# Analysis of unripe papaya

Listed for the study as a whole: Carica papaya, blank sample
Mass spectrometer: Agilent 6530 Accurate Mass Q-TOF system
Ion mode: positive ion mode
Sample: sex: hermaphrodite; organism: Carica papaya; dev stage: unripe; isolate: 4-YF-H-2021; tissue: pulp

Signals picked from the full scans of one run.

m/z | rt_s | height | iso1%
207.160 | 2051 | 1.2e3 | -
452.323 | 2052 | 2.3e3 | 30
421.318 | 2052 | 1.8e3 | -
172.098 | 2052 | 2.2e3 | -
508.262 | 2052 | 1.7e3 | -
117.091 | 2052 | 1.3e3 | -
304.292 | 2053 | 1.5e3 | -
490.385 | 2053 | 1.2e3 | -
424.361 | 2053 | 1.2e3 | -
584.481 | 2053 | 1.8e3 | -
369.166 | 2054 | 3.4e3 | -
534.281 | 2054 | 1.9e3 | -
590.301 | 2054 | 1.8e3 | 43
336.310 | 2054 | 2.2e3 | -
281.265 | 2054 | 1.4e3 | -
589.289 | 2055 | 1.8e3 | -
249.109 | 2055 | 1.6e3 | -
207.162 | 2056 | 1.2e3 | -
694.491 | 2056 | 1.4e3 | -
427.309 | 2057 | 2.1e3 | -
658.508 | 2057 | 1.4e3 | -
427.304 | 2057 | 2.7e3 | -
493.348 | 2057 | 1.9e3 | -
240.130 | 2057 | 1.2e3 | -
130.052 | 2058 | 1.4e3 | -
422.339 | 2058 | 1.3e3 | -
230.246 | 2058 | 1.3e3 | -
405.299 | 2058 | 1.4e3 | -
405.307 | 2059 | 1.2e3 | -
172.100 | 2059 | 1.9e3 | -
304.295 | 2059 | 1.3e3 | -
340.231 | 2059 | 1.2e3 | -
261.110 | 2061 | 2.8e3 | -
230.245 | 2061 | 1.5e3 | -
405.302 | 2061 | 1.4e3 | -
427.369 | 2061 | 1.3e3 | -
449.329 | 2061 | 1.2e3 | -
484.381 | 2061 | 1.2e3 | -
477.365 | 2062 | 1.4e3 | -
240.130 | 2063 | 1.4e3 | -
